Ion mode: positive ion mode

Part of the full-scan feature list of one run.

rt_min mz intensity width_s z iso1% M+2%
17.37 938.765 2.9e1 7 - - -
17.37 357.248 2.1e1 4 - - -
17.37 186.143 1.7e1 3 - - -
17.38 643.577 7.1e1 13 - - -
17.38 565.548 6.1e1 6 - - -
17.38 512.517 4.9e1 5 - - -
17.38 741.873 2.8e1 4 - - -
17.38 709.733 1.6e1 4 - - -
17.39 631.588 7.2e1 13 - - -
17.39 629.570 6.4e1 7 - - -
17.39 506.467 4.2e1 5 - - -
17.39 625.519 3.8e1 7 - - -
17.39 716.684 6.3e1 8 - - -
17.39 671.598 5.4e1 7 - - -
17.39 561.502 4.7e1 3 - - -
17.39 703.675 4.5e1 5 - - -
17.39 598.619 4.2e1 5 - - -
17.39 129.988 3.2e1 10 - - -
17.40 701.662 5.1e1 6 - - -
17.40 498.495 4.8e1 15 - - -
17.40 712.647 4.8e1 4 - - -
17.40 707.713 4.2e1 6 - - -
17.40 519.455 3.5e1 6 - - -
17.40 504.445 3.2e1 14 - - -
17.40 698.206 3.0e1 7 - - -
17.40 490.419 2.4e1 6 - - -
17.40 452.414 2.4e1 3 - - -
17.40 1042.796 2.3e1 3 - - -
17.40 1006.731 2.1e1 10 - - -
17.40 470.463 2.0e1 4 - - -
17.40 107.966 1.9e1 10 - - -
17.41 591.556 6.7e1 8 - - -
17.41 555.551 5.1e1 6 - - -
17.41 537.502 4.9e1 3 - - -
17.41 487.369 3.4e1 4 - - -
17.41 772.768 3.2e1 6 - - -
17.41 782.713 2.2e1 3 - - -
17.42 694.491 6.9e1 3 - - -
17.42 559.489 4.6e1 5 - - -
17.42 750.735 4.1e1 3 1 68 -
17.42 673.885 2.8e1 8 - - -
17.42 499.491 2.0e1 4 - - -
17.42 304.969 1.5e1 4 - - -
17.43 770.831 6.6e1 3 - - -
17.43 708.701 4.3e1 5 - - -
17.43 571.490 3.4e1 5 - - -
17.43 516.439 2.8e1 4 - - -
17.43 774.765 2.2e1 3 - - -
17.43 143.066 2.1e1 6 - - -
17.43 456.450 2.0e1 6 - - -
17.43 471.336 1.6e1 4 - - -
17.43 703.562 1.5e1 6 - - -
17.44 526.526 7.1e1 5 - - -
17.44 680.675 7.0e1 7 - - -
17.44 721.723 3.2e1 5 - - -
17.44 870.757 3.0e1 7 - - -
17.45 572.510 5.4e1 7 - - -
17.45 599.507 4.7e1 5 - - -
17.45 742.693 4.7e1 6 - - -
17.45 547.495 4.2e1 5 - - -
17.45 484.474 4.0e1 7 - - -
17.45 480.448 3.5e1 12 - - -
17.45 102.092 2.0e1 5 - - -
17.45 541.418 1.7e1 4 - - -
17.45 673.625 6.6e1 7 - - -
17.45 663.653 6.5e1 3 - - -
17.45 641.577 5.2e1 4 - - -
17.45 496.480 5.0e1 28 - - -
17.45 520.480 4.6e1 3 - - -
17.45 146.979 4.3e1 7 - - -
17.45 469.923 4.3e1 3 - - -
17.45 542.556 3.6e1 6 - - -
17.45 673.871 2.7e1 7 - - -
17.45 468.451 2.5e1 3 - - -
17.45 1110.796 1.5e1 4 - - -
17.46 560.510 7.3e1 25 - - -
17.46 567.561 7.3e1 4 - - -
17.46 700.658 7.1e1 11 - - -
17.46 589.538 6.6e1 12 - - -
17.46 687.650 5.5e1 7 - - -
17.46 525.511 4.5e1 22 - - -
17.46 494.466 4.1e1 21 - - -
17.46 695.480 2.8e1 7 - - -
17.46 537.905 2.6e1 7 - - -
17.46 503.427 1.9e1 6 - - -
17.47 659.609 6.9e1 6 - - -
17.47 716.679 4.8e1 4 - - -
17.47 422.334 4.4e1 6 - - -
17.47 527.529 3.0e1 3 - - -
17.47 472.492 1.6e1 3 - - -
17.48 537.514 4.4e1 5 - - -
17.48 598.516 3.7e1 3 - - -
17.48 511.488 3.3e1 11 - - -
17.48 530.462 3.0e1 9 - - -
17.48 1042.768 2.4e1 7 - - -
17.48 481.441 1.8e1 6 - - -
17.49 591.548 7.1e1 5 - - -
17.49 563.520 6.8e1 15 - - -
17.49 575.520 6.3e1 17 - - -
17.49 597.594 5.8e1 5 - - -
17.49 643.578 5.7e1 4 - - -
17.49 569.569 5.1e1 6 - - -
17.49 547.484 4.4e1 6 - - -
17.49 587.521 4.4e1 3 - - -
17.49 186.147 2.5e1 13 - - -
17.50 577.543 6.8e1 6 - - -
17.50 526.532 6.8e1 5 - - -
17.50 520.478 5.6e1 18 - - -
17.50 689.647 5.3e1 3 - - -
17.50 685.626 5.2e1 8 - - -
17.50 712.656 4.4e1 8 - - -
17.50 599.519 4.3e1 4 - - -
17.50 507.455 2.9e1 8 - - -
17.50 313.233 1.9e1 4 - - -
17.50 143.069 1.7e1 3 - - -
17.50 549.510 6.0e1 18 - - -
17.50 508.480 6.0e1 37 - - -
17.50 521.468 3.4e1 8 - - -
17.50 870.771 2.6e1 4 - - -
17.50 775.775 2.2e1 5 - - -
17.51 673.631 5.7e1 9 - - -
17.51 469.915 4.6e1 4 - - -
17.51 938.749 2.7e1 7 - - -
17.51 499.500 2.0e1 6 - - -
17.51 515.891 1.8e1 8 - - -
17.52 614.557 7.1e1 10 - - -
17.52 512.508 5.2e1 9 - - -
17.52 742.488 4.9e1 4 - - -
17.52 693.683 4.7e1 3 - - -
17.52 545.468 3.4e1 6 - - -
17.52 597.493 3.0e1 12 - - -
17.52 725.640 3.0e1 2 - - -
17.52 766.693 2.9e1 7 - - -
17.52 495.465 2.4e1 4 - - -
17.52 583.868 2.2e1 6 - - -
17.53 718.710 5.1e1 7 - - -
17.53 726.681 3.9e1 3 - - -
17.53 338.339 2.7e1 6 - - -
17.53 304.973 1.7e1 5 - - -
17.54 601.526 6.4e1 7 - - -
17.54 573.493 4.7e1 6 - - -
17.54 561.513 4.6e1 9 - - -
17.54 559.480 4.1e1 5 - - -
17.54 544.478 3.5e1 7 - - -
17.54 491.426 2.6e1 16 - - -
17.54 476.414 1.6e1 6 - - -
17.55 577.533 6.5e1 4 - - -
17.55 613.551 5.7e1 4 - - -
17.55 698.644 5.5e1 9 - - -
17.55 691.673 5.4e1 5 - - -
17.55 738.698 2.8e1 4 - - -
17.55 560.499 5.9e1 6 - - -
17.55 542.548 4.9e1 5 - - -
17.55 498.494 4.4e1 3 - - -
17.55 679.691 4.2e1 6 - - -
17.55 523.498 3.9e1 4 - - -
17.55 525.521 3.9e1 6 - - -
17.55 503.415 2.5e1 4 - - -
17.55 483.464 2.2e1 10 - - -
17.56 524.508 7.3e1 17 - - -
17.56 561.502 4.7e1 5 - - -
17.56 532.481 4.2e1 12 - - -
17.56 663.455 4.0e1 5 - - -
17.56 531.452 3.5e1 5 - - -
17.57 651.647 5.8e1 5 - - -
17.57 157.080 5.2e1 12 - - -
17.57 537.512 5.1e1 4 - - -
17.57 716.699 4.6e1 5 - - -
17.57 730.707 4.4e1 7 - - -
17.57 742.481 3.5e1 5 - - -
17.57 533.482 2.9e1 5 - - -
17.57 514.532 2.8e1 5 - - -
17.58 686.630 6.6e1 4 - - -
17.58 600.534 6.4e1 5 - - -
17.58 686.432 4.1e1 9 - - -
17.58 478.425 2.3e1 7 - - -
17.58 864.753 1.5e1 5 - - -
17.59 554.547 7.0e1 3 - - -
17.59 581.578 7.0e1 5 - - -
17.59 641.562 4.4e1 6 - - -
17.60 702.670 5.7e1 5 - - -
17.60 628.564 5.4e1 4 - - -
17.60 530.831 2.9e1 4 - - -
17.61 102.126 5.7e1 4 - - -
17.61 689.662 5.2e1 4 - - -
17.61 698.653 4.8e1 4 - - -
17.61 105.955 3.3e1 4 - - -
17.61 129.985 3.1e1 20 - - -
17.61 537.909 3.1e1 4 - - -
17.62 625.634 5.1e1 10 - - -
17.62 699.639 5.1e1 5 - - -
17.62 447.890 3.9e1 3 - - -
17.62 270.975 1.4e1 5 - - -
17.63 651.632 6.8e1 6 - - -
17.63 687.635 5.4e1 13 - - -
17.63 584.593 4.8e1 7 - - -
17.63 809.851 3.8e1 4 - - -
17.63 1414.633 1.9e1 3 - - -
17.64 1042.787 6.8e1 9 - - -
17.64 802.772 6.4e1 4 - - -
17.64 700.651 5.4e1 4 - - -
17.64 586.525 5.3e1 7 - - -
17.64 710.652 4.8e1 4 - - -
17.64 1013.814 3.2e1 3 - - -
17.64 1210.692 2.8e1 4 - - -
17.64 773.796 2.8e1 6 - - -
17.64 740.696 2.7e1 4 - - -
17.64 515.876 2.5e1 7 - - -
17.64 1143.741 1.9e1 4 - - -
17.64 792.735 1.8e1 4 - - -
17.65 691.666 5.5e1 4 - - -
17.65 1178.763 4.9e1 7 - - -
17.65 680.694 4.7e1 4 - - -
17.65 421.325 4.4e1 10 - - -
17.65 605.887 3.9e1 4 - - -
17.65 708.711 3.4e1 3 - - -
17.65 727.667 3.3e1 7 - - -
17.65 635.863 2.1e1 4 - - -
17.65 1278.704 2.0e1 3 - - -
17.66 686.638 6.2e1 8 - - -
17.66 1110.772 6.2e1 5 - - -
17.66 556.566 4.7e1 5 - - -
17.66 523.507 4.1e1 3 - - -
17.66 1149.773 3.5e1 4 - - -
17.66 242.924 2.7e1 5 - - -
17.66 975.834 2.7e1 4 - - -
17.66 991.795 2.6e1 7 - - -
17.66 243.939 2.3e1 6 - - -
17.66 393.292 2.2e1 6 - - -
17.66 492.437 2.1e1 4 - - -
17.66 657.593 5.9e1 8 - - -
17.66 718.692 5.1e1 8 - - -
17.66 741.870 4.9e1 4 - - -
17.66 572.504 4.0e1 5 - - -
17.66 512.516 3.7e1 4 - - -
17.66 1006.734 3.4e1 7 - - -
17.66 703.873 2.9e1 5 - - -
17.66 1059.797 2.6e1 11 - - -
17.66 923.815 2.5e1 3 - - -
17.67 643.578 6.2e1 3 - - -
17.67 601.524 6.2e1 2 - - -
17.67 469.921 5.4e1 10 - - -
17.67 561.497 4.4e1 5 - - -
17.67 587.523 4.2e1 4 - - -
17.67 742.692 3.5e1 5 - - -
17.67 468.455 2.2e1 8 - - -
17.68 945.822 3.2e1 4 - - -
17.68 977.756 1.8e1 5 - - -
17.68 650.845 1.7e1 5 - - -
17.69 663.644 7.2e1 20 - - -
17.69 734.750 5.9e1 6 - - -
17.69 685.428 4.8e1 6 1 55 -
17.69 786.811 2.5e1 4 - - -
17.69 490.424 2.2e1 6 - - -
17.70 673.628 6.1e1 9 - - -
17.70 510.489 5.9e1 6 - - -
17.70 115.083 5.4e1 4 - - -
17.70 544.475 3.9e1 4 - - -
17.70 599.510 3.8e1 6 - - -
17.70 771.844 2.5e1 5 - - -
17.71 548.508 6.9e1 8 - - -
17.71 640.575 5.4e1 5 - - -
17.71 641.568 4.6e1 3 - - -
17.71 558.495 4.0e1 3 - - -
17.71 541.538 3.8e1 6 - - -
17.71 514.529 2.6e1 7 - - -
17.71 695.468 2.3e1 6 - - -
17.71 569.448 2.3e1 6 - - -
17.72 522.496 6.9e1 7 - - -
17.72 565.546 6.7e1 4 - - -
17.72 684.624 5.1e1 3 - - -
17.72 525.510 4.6e1 10 - - -
17.72 572.516 4.5e1 3 - - -
17.72 693.677 4.3e1 3 - - -
17.72 480.442 3.0e1 8 - - -
17.72 877.844 3.0e1 5 - - -
17.72 754.670 2.4e1 3 - - -
17.72 503.418 1.9e1 5 - - -
17.72 659.606 7.1e1 7 - - -
17.72 563.515 6.1e1 7 - - -
17.72 534.492 6.0e1 7 - - -
17.72 551.522 5.9e1 7 - - -
17.72 629.555 5.7e1 4 - - -
17.72 698.638 5.2e1 5 - - -
17.72 683.608 5.0e1 4 - - -
17.72 583.595 4.9e1 4 - - -
17.72 713.641 4.4e1 3 - - -
17.72 584.483 3.7e1 3 - - -
17.72 583.873 3.3e1 12 - - -
17.72 570.478 3.3e1 5 - - -
17.72 719.850 2.3e1 4 - - -
17.72 478.427 2.1e1 3 - - -
17.73 637.627 7.3e1 3 - - -
17.73 553.539 6.4e1 11 - - -
17.73 643.573 6.0e1 6 - - -
17.73 687.633 6.0e1 4 - - -
17.73 665.670 5.9e1 5 - - -
17.73 714.661 5.8e1 3 - - -
17.73 627.552 5.3e1 8 - - -
17.73 569.575 4.9e1 5 - - -
17.73 547.492 4.7e1 6 - - -
17.73 758.704 3.9e1 6 - - -
17.73 527.532 2.6e1 3 - - -
17.73 721.732 2.6e1 7 - - -
17.74 560.506 6.7e1 10 - - -
17.74 654.595 6.7e1 3 - - -
17.74 601.524 5.5e1 3 - - -
17.74 573.498 4.9e1 4 - - -
17.74 685.623 4.2e1 4 - - -
17.74 809.860 2.6e1 4 - - -
17.74 326.875 2.0e1 4 - - -
17.74 502.420 1.7e1 4 - - -
17.75 536.504 7.3e1 5 - - -
17.75 700.660 6.7e1 8 1 69 100
17.75 611.621 5.1e1 4 - - -
17.75 512.506 4.7e1 7 - - -
17.75 639.650 4.3e1 4 - - -
17.75 726.669 3.7e1 5 - - -
17.75 498.500 3.3e1 4 - - -
17.75 519.459 2.9e1 4 - - -
17.76 677.659 7.2e1 7 - - -
17.76 265.961 7.0e1 4 - - -
17.76 684.635 6.5e1 5 - - -
17.76 510.498 5.4e1 4 - - -
17.76 523.493 4.5e1 8 - - -
17.76 496.475 4.2e1 6 - - -
17.76 511.488 3.6e1 5 - - -
17.77 631.578 6.9e1 6 - - -
17.77 615.548 6.2e1 14 - - -
17.77 699.637 6.1e1 5 - - -
17.77 584.605 4.2e1 4 - - -
17.77 740.677 3.6e1 6 - - -
17.77 517.433 2.3e1 6 - - -
17.77 548.500 7.0e1 7 - - -
17.77 656.598 6.7e1 7 - - -
17.77 549.516 5.3e1 5 - - -
17.77 466.422 2.9e1 7 - - -
17.77 507.463 2.8e1 3 - - -
17.77 686.425 2.6e1 4 - - -
17.78 628.567 7.3e1 7 - - -
17.78 577.539 6.4e1 4 - - -
17.78 709.615 2.6e1 4 - - -
17.78 486.491 2.3e1 5 - - -
17.79 689.643 5.9e1 4 - - -
17.79 715.656 4.5e1 5 - - -
17.82 107.960 5.3e1 2 - - -
17.82 109.961 4.6e1 2 - - -
17.82 103.505 4.2e1 2 - - -
17.83 284.906 7.0e1 2 - - -
17.83 445.794 5.7e1 3 - - -
17.83 224.989 3.2e1 4 - - -
17.84 239.882 6.2e1 3 - - -
17.84 124.956 3.5e1 3 - - -
17.85 145.929 5.8e1 9 - - -
17.85 130.003 1.3e1 8 - - -
17.85 139.466 1.2e1 5 - - -
17.86 253.902 4.3e1 5 - - -
17.86 158.002 2.7e1 4 - - -
17.86 360.796 2.1e1 4 - - -
17.86 443.742 1.6e1 3 - - -
17.87 341.807 3.2e1 4 - - -
17.87 240.890 2.4e1 2 - - -
17.87 434.704 2.3e1 5 - - -
17.87 423.773 1.6e1 4 - - -
17.87 519.720 1.0e1 2 - - -
17.88 239.887 6.8e1 4 - - -
17.88 254.915 6.1e1 4 - - -
17.88 425.757 3.8e1 4 - - -
17.88 313.810 3.6e1 3 - - -
17.88 133.925 3.4e1 4 - - -
17.88 139.922 1.7e1 3 - - -
17.88 294.862 3.1e1 5 - - -
17.89 358.808 4.1e1 3 - - -
17.89 163.989 2.5e1 2 - - -
17.90 259.884 4.2e1 4 - - -
17.90 508.702 1.7e1 3 - - -
17.91 145.933 5.0e1 5 - - -
17.91 217.863 1.8e1 4 - - -
17.91 180.988 1.8e1 5 - - -
17.92 169.977 6.5e1 11 - - -
17.92 159.965 6.4e1 9 - - -
17.92 260.876 3.3e1 3 - - -
17.92 256.892 2.6e1 6 - - -
17.92 451.783 1.9e1 4 - - -
17.93 110.517 3.6e1 16 - - -
17.93 263.864 2.6e1 3 - - -
17.93 151.953 2.6e1 3 - - -
17.94 142.961 6.2e1 10 - - -
17.94 121.955 9.1e0 4 - - -
17.94 147.968 7.2e1 3 - - -
17.94 455.768 3.3e1 3 - - -
17.94 105.963 9.1e0 5 - - -
17.95 503.757 2.4e1 6 - - -
17.95 136.459 1.5e1 8 - - -
17.95 431.738 1.3e1 3 - - -
17.95 458.747 1.3e1 5 - - -
17.96 426.845 2.5e1 4 - - -
17.96 127.960 1.6e1 5 - - -
17.96 641.623 9.8e0 3 - - -
17.97 171.993 6.5e1 12 - - -
